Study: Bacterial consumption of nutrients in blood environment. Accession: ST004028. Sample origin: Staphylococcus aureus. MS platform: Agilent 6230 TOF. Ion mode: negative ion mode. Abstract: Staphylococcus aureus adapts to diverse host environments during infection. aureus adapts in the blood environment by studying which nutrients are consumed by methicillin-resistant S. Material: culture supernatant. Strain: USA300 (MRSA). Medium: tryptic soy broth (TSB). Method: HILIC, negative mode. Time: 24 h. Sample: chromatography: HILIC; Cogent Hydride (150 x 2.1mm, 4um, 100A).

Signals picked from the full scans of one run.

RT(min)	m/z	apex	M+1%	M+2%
4.28	449.248	4.8e4	-	-
4.28	482.153	4.6e4	-	-
4.33	603.265	4.9e4	-	-
4.35	130.956	5.1e4	-	-
4.38	453.194	1.2e5	-	-
4.38	435.236	8.5e4	-	-
4.38	455.194	5.6e4	-	-
4.40	325.116	8.5e4	-	-
4.41	289.138	5.4e4	-	-
4.41	479.259	5.0e4	32	-
4.43	487.302	6.0e4	-	-
4.46	394.170	5.7e4	-	-
4.46	442.225	5.4e4	-	-
4.48	391.101	2.1e6	16	35
4.48	418.119	3.6e5	17	-
4.48	401.131	1.8e5	-	-
4.50	469.117	3.5e5	18	5
4.53	615.261	7.0e4	36	15
4.53	420.128	6.4e4	22	35
4.55	499.183	7.0e4	27	-
4.55	455.243	4.8e4	-	-
4.58	888.270	6.2e4	39	18
4.61	402.122	1.1e5	27	-
4.66	336.168	1.4e5	-	-
4.66	295.106	8.3e4	-	-
4.68	364.167	1.3e5	-	-
4.68	236.022	9.7e4	-	-
4.68	338.165	4.9e4	23	-
4.71	91.003	4.4e6	3	1
4.73	632.296	6.7e4	-	-
4.73	681.177	6.5e4	32	-
4.74	362.101	4.5e5	17	33
4.74	401.114	8.4e4	-	-
4.74	440.118	7.0e4	24	-
4.74	389.121	6.1e4	-	-
4.78	373.122	1.0e5	-	-
4.81	588.109	7.4e4	28	-
4.81	271.069	5.9e4	-	-
4.83	326.124	1.8e5	24	-
4.83	239.058	1.8e5	-	-
4.83	293.114	1.0e5	-	-
4.83	203.081	6.2e4	-	-
4.83	241.055	6.0e4	-	-
4.83	491.253	5.4e4	37	-
4.84	180.065	6.5e4	-	-
4.84	346.157	4.9e4	-	-
4.86	259.129	3.4e6	13	3
4.86	245.113	7.4e5	13	-
4.86	425.272	6.5e5	25	-
4.86	448.229	3.1e5	26	7
4.86	461.245	2.8e5	26	40
4.86	164.070	1.9e5	11	-
4.86	485.260	1.6e5	33	-
4.86	171.005	1.6e5	-	-
4.86	409.244	1.5e5	23	-
4.86	200.047	1.1e5	-	-
4.86	376.195	9.6e4	24	-
4.86	263.996	8.7e4	21	-
4.86	328.181	8.4e4	-	-
4.86	457.263	7.9e4	30	-
4.86	488.263	6.9e4	-	-
4.86	229.119	6.8e4	-	-
4.86	210.076	6.2e4	-	-
4.86	392.185	6.1e4	-	-
4.86	421.217	5.7e4	-	-
4.86	340.222	5.4e4	21	-
4.86	349.169	5.0e4	-	-
4.86	326.204	4.7e4	-	-
4.88	322.152	5.9e5	16	34
4.88	445.222	2.2e5	23	34
4.88	263.112	8.9e4	-	-
4.88	400.167	8.6e4	-	-
4.88	380.189	8.3e4	-	-
4.88	362.178	7.9e4	39	-
4.88	582.270	7.5e4	36	44
4.88	378.095	5.5e4	-	-
4.88	465.244	4.8e4	26	-
4.89	539.264	1.6e5	33	28
4.89	378.205	9.4e4	-	-
4.89	268.095	7.2e4	-	-
4.91	309.110	5.9e4	-	-
4.93	383.122	1.0e5	-	-
4.93	216.042	7.4e4	-	-
4.94	545.282	2.1e5	-	-
4.94	429.235	2.0e5	25	-
4.94	471.280	1.4e5	-	-
4.94	546.293	8.3e4	-	-
4.94	406.194	7.8e4	-	-
4.94	408.182	6.3e4	-	-
4.94	621.194	6.1e4	33	-
4.94	443.248	4.9e4	-	-
4.96	344.182	2.8e5	19	-
4.96	379.171	6.0e4	-	-
4.96	424.122	5.0e4	-	-
4.98	525.247	6.4e5	31	37
4.98	328.044	2.9e5	14	-
4.98	229.150	1.1e5	-	-
4.98	818.323	1.0e5	44	-
4.98	588.184	9.2e4	-	-
4.98	552.274	7.7e4	-	-
4.98	380.177	6.8e4	-	-
4.98	603.264	5.5e4	-	-
4.99	473.209	4.0e5	-	-
4.99	134.866	1.6e5	-	-
4.99	132.867	1.6e5	-	-
4.99	466.089	8.8e4	-	-
4.99	136.863	5.9e4	-	-
4.99	750.360	5.5e4	30	-
4.99	230.011	4.8e4	-	-
4.99	574.168	4.7e4	-	-
5.01	633.325	3.9e5	41	11
5.01	669.396	1.5e5	43	19
5.01	281.090	1.4e5	-	-
5.01	263.110	1.3e5	14	-
5.01	372.212	1.0e5	-	-
5.01	352.163	8.6e4	-	-
5.01	283.087	5.5e4	-	-
5.01	175.008	4.8e4	-	-
5.03	328.116	4.2e5	14	36
5.03	358.197	2.6e5	20	-
5.03	251.027	1.7e5	11	-
5.03	137.034	1.7e5	9	-
5.03	173.011	1.5e5	-	-
5.03	420.129	1.1e5	-	-
5.03	299.047	9.9e4	-	-
5.03	183.040	9.5e4	-	-
5.03	406.136	8.5e4	-	-
5.03	200.030	6.5e4	-	-
5.03	223.084	4.6e4	-	-
5.04	263.071	3.0e5	12	-
5.04	553.231	2.7e5	35	9
5.04	366.177	2.4e5	20	34
5.04	388.172	2.4e5	23	14
5.04	374.156	2.3e5	21	-
5.04	292.139	1.9e5	-	-
5.04	474.211	1.1e5	-	-
5.04	378.168	1.0e5	-	-
5.04	415.217	6.1e4	-	-
5.04	229.118	5.0e4	-	-
5.04	245.045	4.9e4	-	-
5.06	132.029	9.2e5	5	-
5.06	146.045	6.9e5	7	10
5.06	576.241	8.4e4	33	-
5.06	425.179	7.2e4	-	-
5.06	887.468	6.1e4	57	21
5.08	517.215	2.0e5	28	-
5.08	330.180	1.7e5	18	-
5.08	459.229	1.5e5	26	-
5.08	316.154	1.1e5	17	-
5.08	231.100	1.0e5	-	-
5.08	475.206	9.9e4	-	-
5.08	419.207	9.9e4	-	-
5.08	545.281	9.6e4	-	-
5.08	170.023	6.9e4	-	-
5.08	463.229	6.4e4	-	-
5.08	391.203	6.0e4	-	-
5.08	523.216	5.7e4	-	-
5.08	393.189	5.0e4	-	-
5.08	392.115	4.9e4	-	-
5.09	602.283	1.9e5	37	-
5.09	275.087	1.4e5	-	-
5.09	346.159	1.4e5	17	-
5.09	756.396	1.2e5	47	18
5.09	421.190	1.0e5	-	-
5.09	463.153	9.7e4	-	-
5.09	261.072	9.3e4	-	-
5.09	556.312	6.9e4	43	-
5.09	302.136	6.1e4	-	-
5.09	643.323	6.0e4	-	-
5.09	342.165	5.6e4	-	-
5.11	247.093	1.1e5	-	-
5.14	383.229	5.5e5	22	-
5.14	560.275	4.3e5	29	11
5.14	318.165	8.7e4	-	-
5.14	217.117	8.5e4	-	-
5.14	397.244	4.7e4	27	-
5.16	134.046	3.0e5	-	-
5.16	180.051	2.3e5	-	-
5.16	528.282	1.5e5	36	-
5.16	173.092	1.0e5	-	-
5.16	248.039	1.0e5	-	-
5.16	159.076	6.4e4	11	-
5.16	213.123	5.2e4	-	-
5.18	214.032	5.8e4	-	-
5.24	792.859	7.9e4	14	-
5.24	860.846	6.0e4	-	-
5.26	159.076	5.4e4	-	-
5.29	248.959	1.0e6	5	2
5.29	180.972	8.1e5	4	1
5.29	316.947	7.3e5	6	2
5.29	384.934	5.2e5	7	3
5.29	452.922	3.2e5	8	3
5.29	520.909	2.4e5	10	4
5.29	588.897	1.9e5	11	4
5.29	656.884	1.3e5	12	4
5.29	184.058	1.2e5	9	-
5.29	252.045	6.7e4	9	-
5.29	320.033	6.1e4	9	-
5.29	456.008	5.5e4	14	-
5.29	388.020	5.2e4	12	-
